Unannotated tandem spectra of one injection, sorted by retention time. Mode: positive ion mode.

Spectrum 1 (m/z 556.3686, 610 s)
|mass|int [%]|
|---:|---:|
|87.0451|100|
|89.0583|21|
|133.0883|22|
|158.9647|17|
|203.1334|19|
|226.9537|19|
|509.4082|24|
|553.3741|17|
|554.4285|85|
|556.3713|55|

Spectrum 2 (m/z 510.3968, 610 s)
|mass|int [%]|
|---:|---:|
|133.0877|10|
|157.1215|9|
|212.0520|7|
|216.9214|9|
|221.1409|10|
|253.2657|7|
|256.2624|7|
|271.2045|7|
|493.3933|8|
|508.5821|100|

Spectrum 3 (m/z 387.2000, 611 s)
|mass|int [%]|
|---:|---:|
|90.9765|8|
|107.9697|6|
|216.9219|12|
|252.8753|8|
|304.9849|7|
|341.1841|12|
|371.2291|6|
|385.2515|25|
|385.2902|13|
|387.1992|100|

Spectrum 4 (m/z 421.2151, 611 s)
|mass|int [%]|
|---:|---:|
|133.9909|14|
|146.9808|61|
|185.1564|13|
|203.0462|15|
|216.9208|16|
|221.0623|18|
|226.9525|22|
|321.1432|100|
|322.1504|18|
|418.9861|16|

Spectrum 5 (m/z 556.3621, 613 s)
|mass|int [%]|
|---:|---:|
|82.9447|15|
|87.0445|100|
|131.0711|14|
|133.0856|27|
|203.1253|23|
|226.9555|16|
|421.2206|16|
|553.3528|23|
|554.4273|80|
|556.3702|51|

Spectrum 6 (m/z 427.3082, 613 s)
|mass|int [%]|
|---:|---:|
|90.9760|13|
|110.0358|10|
|147.0695|9|
|161.0769|9|
|162.9978|12|
|190.9718|10|
|319.1340|27|
|386.9864|8|
|425.1434|8|
|427.3028|100|

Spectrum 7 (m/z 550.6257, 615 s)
|mass|int [%]|
|---:|---:|
|87.0425|6|
|158.0572|6|
|203.1151|6|
|216.9335|6|
|298.3518|7|
|371.0995|11|
|373.2228|6|
|389.2831|8|
|504.2937|6|
|550.6283|100|

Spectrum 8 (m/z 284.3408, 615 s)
|mass|int [%]|
|---:|---:|
|80.9473|100|
|90.9793|45|
|111.1187|27|
|114.0942|40|
|216.1310|44|
|216.9236|24|

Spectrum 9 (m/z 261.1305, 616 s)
|mass|int [%]|
|---:|---:|
|96.9166|5|
|135.0014|5|
|138.1027|7|
|161.0949|5|
|191.9682|8|
|204.0622|8|
|259.2788|7|
|261.1320|100|

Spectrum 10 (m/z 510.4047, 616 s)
|mass|int [%]|
|---:|---:|
|89.0606|27|
|157.1236|13|
|256.3095|18|
|283.1862|10|
|296.1750|13|
|467.3823|10|
|493.4051|13|
|507.3286|33|
|508.3306|19|
|508.5852|100|

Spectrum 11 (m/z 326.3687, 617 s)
|mass|int [%]|
|---:|---:|
|87.0444|24|
|90.9761|72|
|121.1071|17|
|158.9624|33|
|186.2255|30|
|283.1454|24|
|283.1815|17|
|286.9694|18|
|324.3274|28|
|324.3650|100|

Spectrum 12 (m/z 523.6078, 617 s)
|mass|int [%]|
|---:|---:|
|124.0858|7|
|162.9957|7|
|170.9664|6|
|216.9217|11|
|270.3190|12|
|442.9976|8|
|456.9889|6|
|520.5720|7|
|521.7538|8|
|523.6011|100|

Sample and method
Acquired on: maXis
Study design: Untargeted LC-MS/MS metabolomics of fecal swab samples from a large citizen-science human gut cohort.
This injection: run type: blank
Title: AmericanGut3K dataset
Tags: Fecal
